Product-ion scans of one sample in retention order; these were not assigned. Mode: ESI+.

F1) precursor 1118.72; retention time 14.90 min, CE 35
High (> 50 %):
1090.04

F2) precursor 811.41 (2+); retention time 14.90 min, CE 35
High (> 50 %):
736.61
Mid (10–50 %):
680.10 / 680.98 / 722.63 / 737.46 / 1164.50 / 1165.52
Low (≤ 10 %):
665.82 / 666.55 / 727.85 / 728.70 / 780.34 / 787.80 / 788.44 / 789.08 / 792.96 / 793.69 / 801.36 / 802.08 / 994.45 / 1065.48 / 1066.46 / 1166.58 / 1221.65 / 1222.65

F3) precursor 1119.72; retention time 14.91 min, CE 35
High (> 50 %):
668.70 / 1075.69

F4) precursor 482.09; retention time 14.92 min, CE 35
High (> 50 %):
320.12 / 384.94 / 464.67 / 465.59
Mid (10–50 %):
187.09 / 319.47 / 369.01 / 384.17 / 396.24 / 423.27 / 440.95 / 454.90 / 458.66 / 463.56
Low (≤ 10 %):
208.12 / 223.32 / 249.08 / 259.05 / 324.40 / 336.93 / 349.88 / 353.07 / 366.19 / 367.78 / 383.30 / 408.40 / 421.97 / 440.30 / 468.65 / 472.10 / 473.59 / 476.90

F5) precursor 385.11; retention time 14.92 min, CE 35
High (> 50 %):
223.08
Low (≤ 10 %):
146.09 / 352.19 / 367.03

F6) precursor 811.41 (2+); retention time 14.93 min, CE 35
High (> 50 %):
680.30 / 737.13
Mid (10–50 %):
666.17 / 722.82 / 736.37 / 788.41 / 793.61 / 1066.41 / 1165.55
Low (≤ 10 %):
439.30 / 666.94 / 681.37 / 723.46 / 727.77 / 728.45 / 789.32 / 794.58 / 801.97 / 994.44 / 995.50 / 1065.27 / 1067.46 / 1164.58 / 1166.61 / 1221.74 / 1222.64

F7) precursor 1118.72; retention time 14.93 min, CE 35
High (> 50 %):
785.53 / 795.86 / 988.11 / 1037.86
Mid (10–50 %):
733.63

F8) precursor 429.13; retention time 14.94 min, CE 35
High (> 50 %):
146.07
Mid (10–50 %):
308.00

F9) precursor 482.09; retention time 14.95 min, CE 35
High (> 50 %):
320.13 / 414.01 / 463.95 / 465.09
Mid (10–50 %):
223.40 / 230.01 / 259.28 / 272.39 / 276.38 / 283.83 / 301.30 / 334.25 / 337.13 / 349.52 / 353.16 / 376.00 / 385.31 / 424.60 / 426.14 / 435.92 / 440.40 / 441.13 / 453.01
Low (≤ 10 %):
195.16 / 210.22 / 271.49 / 285.98 / 302.24 / 319.17 / 350.13 / 358.82 / 384.40 / 396.42 / 418.62 / 425.35 / 446.40

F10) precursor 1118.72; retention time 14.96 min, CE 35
High (> 50 %):
475.41 / 939.17 / 1008.43

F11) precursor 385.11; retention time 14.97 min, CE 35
High (> 50 %):
223.06
Mid (10–50 %):
146.18
Low (≤ 10 %):
265.00 / 289.12 / 352.09 / 367.22

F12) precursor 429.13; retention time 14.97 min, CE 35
High (> 50 %):
146.10
Mid (10–50 %):
307.75

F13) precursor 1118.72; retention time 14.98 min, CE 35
High (> 50 %):
944.29 / 988.19 / 1074.64 / 1101.03
Mid (10–50 %):
912.60

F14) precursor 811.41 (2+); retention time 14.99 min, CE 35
High (> 50 %):
736.67
Mid (10–50 %):
666.48 / 680.15 / 681.08 / 722.75 / 737.45 / 788.55 / 1164.56 / 1165.56
Low (≤ 10 %):
308.30 / 665.75 / 671.51 / 723.52 / 727.85 / 787.83 / 793.22 / 794.15 / 801.84 / 994.34 / 995.53 / 1065.51 / 1066.55 / 1166.52 / 1221.59 / 1222.54 / 1223.78

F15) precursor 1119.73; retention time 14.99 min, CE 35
High (> 50 %):
655.63 / 669.25
Mid (10–50 %):
722.59

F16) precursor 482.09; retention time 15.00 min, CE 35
High (> 50 %):
424.77
Mid (10–50 %):
294.46 / 319.27 / 320.23 / 336.41 / 407.21 / 463.49 / 464.25
Low (≤ 10 %):
177.01 / 189.07 / 197.09 / 225.21 / 277.38 / 283.42 / 285.28 / 303.04 / 303.87 / 324.33 / 328.43 / 334.16 / 337.08 / 366.27 / 376.76 / 379.48 / 384.81 / 409.14 / 411.02 / 418.04 / 420.19 / 436.47 / 440.24 / 446.19 / 462.25 / 465.04

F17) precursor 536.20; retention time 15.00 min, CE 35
High (> 50 %):
245.13 / 350.51 / 406.44 / 490.29 / 495.20 / 508.41 / 518.35
Mid (10–50 %):
176.89 / 194.97 / 210.12 / 280.96 / 355.83 / 375.07 / 389.10 / 390.05 / 445.92 / 519.17
Low (≤ 10 %):
501.08

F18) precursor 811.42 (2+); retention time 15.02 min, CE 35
High (> 50 %):
680.44 / 736.78
Mid (10–50 %):
666.21 / 679.74 / 723.04 / 737.53 / 788.55 / 793.72 / 1164.51 / 1165.59
Low (≤ 10 %):
308.23 / 456.11 / 666.88 / 671.55 / 681.38 / 727.75 / 728.43 / 789.37 / 794.68 / 802.21 / 994.34 / 995.47 / 1065.34 / 1066.40 / 1067.55 / 1166.58 / 1221.58 / 1222.57 / 1223.59

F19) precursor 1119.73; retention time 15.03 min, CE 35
High (> 50 %):
666.25 / 876.33
Mid (10–50 %):
559.56

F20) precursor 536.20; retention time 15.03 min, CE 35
High (> 50 %):
448.69 / 518.06 / 524.68 / 527.00
Mid (10–50 %):
156.24 / 210.22 / 227.94 / 245.03 / 333.67 / 338.19 / 373.87 / 389.13 / 506.11 / 512.89 / 519.24 / 520.38
Low (≤ 10 %):
189.03 / 265.01 / 285.52 / 363.02 / 372.15 / 440.94 / 450.09 / 469.46

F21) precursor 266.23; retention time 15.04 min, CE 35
High (> 50 %):
201.99 / 237.96
Mid (10–50 %):
248.09 / 248.98 / 250.09 / 251.03 / 257.50
Low (≤ 10 %):
138.09 / 146.17 / 154.04 / 166.19 / 167.16 / 174.21 / 175.04 / 184.38 / 188.19 / 191.06 / 192.10 / 193.03 / 194.15 / 195.05 / 203.16 / 210.13 / 220.16 / 221.15 / 222.23 / 222.90 / 225.26 / 230.15 / 239.21 / 242.86 / 258.12

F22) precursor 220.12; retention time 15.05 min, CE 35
High (> 50 %):
202.09
Mid (10–50 %):
90.09 / 184.11
Low (≤ 10 %):
72.16 / 116.17 / 174.21

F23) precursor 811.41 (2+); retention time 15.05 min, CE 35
High (> 50 %):
736.73
Mid (10–50 %):
680.25 / 680.89 / 722.77 / 737.48 / 788.22 / 1164.65 / 1165.55
Low (≤ 10 %):
308.20 / 439.15 / 666.22 / 666.89 / 671.70 / 681.63 / 723.51 / 727.72 / 728.50 / 780.06 / 788.96 / 793.56 / 794.36 / 801.86 / 995.46 / 1065.60 / 1066.55 / 1166.47 / 1221.58 / 1222.66 / 1223.68 / 1359.58

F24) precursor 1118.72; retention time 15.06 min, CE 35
High (> 50 %):
1100.97
Mid (10–50 %):
391.06 / 760.14

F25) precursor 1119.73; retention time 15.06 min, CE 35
High (> 50 %):
405.25 / 788.09 / 1091.35

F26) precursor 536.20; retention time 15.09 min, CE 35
High (> 50 %):
374.17 / 518.32
Mid (10–50 %):
177.26 / 205.11 / 211.16 / 267.39 / 328.97 / 355.96 / 371.56 / 419.10 / 439.09 / 445.28 / 467.90 / 469.34 / 487.68 / 520.69 / 527.81 / 536.16
Low (≤ 10 %):
375.01 / 408.55 / 415.23 / 434.91 / 495.52 / 501.26

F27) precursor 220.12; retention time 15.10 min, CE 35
High (> 50 %):
202.11
Mid (10–50 %):
90.10 / 184.22
Low (≤ 10 %):
72.20 / 116.17 / 174.30

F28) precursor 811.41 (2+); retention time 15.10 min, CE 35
High (> 50 %):
680.45 / 736.73
Mid (10–50 %):
666.17 / 679.78 / 722.80 / 737.47 / 788.43 / 793.68 / 1165.55
Low (≤ 10 %):
308.22 / 439.18 / 456.22 / 657.51 / 666.97 / 671.62 / 681.39 / 723.49 / 727.72 / 728.60 / 789.44 / 794.80 / 801.89 / 994.48 / 995.44 / 1065.58 / 1066.59 / 1164.52 / 1166.56 / 1221.68 / 1222.64 / 1223.59 / 1359.71

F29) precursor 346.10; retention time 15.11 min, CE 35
High (> 50 %):
225.18
Mid (10–50 %):
122.12
Low (≤ 10 %):
181.18 / 183.12 / 184.16 / 213.15 / 328.06 / 328.96

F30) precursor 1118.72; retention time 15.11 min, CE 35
High (> 50 %):
941.12 / 988.48 / 1075.70
Mid (10–50 %):
681.90 / 1057.20

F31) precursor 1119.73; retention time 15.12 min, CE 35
High (> 50 %):
877.15
Mid (10–50 %):
363.08 / 477.21 / 1075.37 / 1091.58 / 1101.74

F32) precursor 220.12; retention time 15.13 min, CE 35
High (> 50 %):
202.12
Mid (10–50 %):
90.11 / 184.13
Low (≤ 10 %):
72.21 / 116.15 / 174.23

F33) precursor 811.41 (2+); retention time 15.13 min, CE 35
High (> 50 %):
680.13 / 736.71
Mid (10–50 %):
681.02 / 722.67 / 737.52 / 788.58 / 1164.48 / 1165.51
Low (≤ 10 %):
456.31 / 665.84 / 666.58 / 723.41 / 727.89 / 787.80 / 793.28 / 794.01 / 802.08 / 994.45 / 995.47 / 1065.47 / 1066.53 / 1166.46 / 1221.53 / 1222.63

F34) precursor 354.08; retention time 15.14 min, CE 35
High (> 50 %):
225.03
Mid (10–50 %):
207.95
Low (≤ 10 %):
130.08 / 177.07 / 279.05

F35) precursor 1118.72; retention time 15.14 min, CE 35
High (> 50 %):
939.59
Mid (10–50 %):
987.95

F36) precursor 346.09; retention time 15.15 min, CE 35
High (> 50 %):
225.12
Mid (10–50 %):
122.13 / 213.15
Low (≤ 10 %):
245.40 / 247.89 / 278.19 / 299.99 / 302.01 / 310.22 / 317.91 / 322.87 / 327.96 / 329.21

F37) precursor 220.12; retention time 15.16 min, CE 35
High (> 50 %):
202.22
Mid (10–50 %):
90.10 / 184.15
Low (≤ 10 %):
72.11 / 116.16 / 174.22

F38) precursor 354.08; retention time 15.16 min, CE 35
High (> 50 %):
225.05
Mid (10–50 %):
207.92
Low (≤ 10 %):
130.11 / 177.11 / 279.02

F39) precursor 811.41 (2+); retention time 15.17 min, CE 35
High (> 50 %):
736.75
Mid (10–50 %):
666.27 / 680.17 / 737.48 / 788.31 / 1165.60
Low (≤ 10 %):
456.32 / 667.21 / 680.89 / 681.58 / 722.74 / 723.47 / 728.25 / 780.28 / 789.13 / 793.51 / 801.83 / 995.42 / 1065.54 / 1066.48 / 1164.55 / 1166.68 / 1221.56 / 1222.60 / 1223.46

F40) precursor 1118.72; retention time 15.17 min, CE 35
High (> 50 %):
646.99 / 666.17
Mid (10–50 %):
965.14
